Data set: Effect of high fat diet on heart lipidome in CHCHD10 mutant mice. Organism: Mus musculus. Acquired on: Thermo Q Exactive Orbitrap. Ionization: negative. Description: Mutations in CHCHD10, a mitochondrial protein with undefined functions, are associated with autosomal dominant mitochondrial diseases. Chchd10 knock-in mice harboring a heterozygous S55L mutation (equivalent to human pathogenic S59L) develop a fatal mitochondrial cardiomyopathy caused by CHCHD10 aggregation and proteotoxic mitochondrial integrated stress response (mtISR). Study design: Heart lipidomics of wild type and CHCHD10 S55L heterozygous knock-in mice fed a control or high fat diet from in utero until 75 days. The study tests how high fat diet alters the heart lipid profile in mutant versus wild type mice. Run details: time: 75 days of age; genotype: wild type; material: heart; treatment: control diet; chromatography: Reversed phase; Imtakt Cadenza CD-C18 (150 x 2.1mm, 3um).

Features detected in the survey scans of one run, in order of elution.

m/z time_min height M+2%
570.9019 22.14 5.4e4 -
1103.7526 22.14 4.9e4 -
814.6339 22.16 1.6e5 -
771.4803 22.16 1.3e5 81
807.4578 22.16 1.1e5 -
809.4548 22.16 1.0e5 -
806.5989 22.16 1.0e5 -
745.6328 22.16 7.7e4 -
1341.8855 22.16 5.4e4 -
1035.7651 22.18 4.9e5 26
784.6235 22.18 3.3e5 -
646.6122 22.18 1.8e5 -
715.6202 22.18 1.8e5 -
633.8860 22.18 1.4e5 -
833.7015 22.18 6.0e4 -
248.9220 22.18 5.9e4 -
1461.9461 22.18 5.9e4 86
858.7076 22.18 4.8e4 -
890.6869 22.20 3.7e5 16
1515.9311 22.20 2.5e5 -
698.6314 22.20 2.1e5 -
745.4640 22.20 1.4e5 66
638.5720 22.20 1.4e5 -
781.4414 22.20 1.1e5 94
933.6950 22.20 8.0e4 -
958.7911 22.20 7.9e4 -
379.1565 22.20 7.7e4 -
907.6782 22.20 6.9e4 -
254.0648 22.20 6.4e4 -
688.6028 22.20 6.4e4 -
1389.8843 22.20 5.6e4 -
984.6910 22.20 5.0e4 -
755.4938 22.20 4.9e4 -
1367.9031 22.22 4.4e5 44
916.7023 22.22 4.3e5 21
1417.9174 22.22 1.8e5 -
758.6075 22.22 1.5e5 -
728.6429 22.22 8.4e4 -
972.8070 22.22 7.8e4 52
987.8264 22.22 5.2e4 -
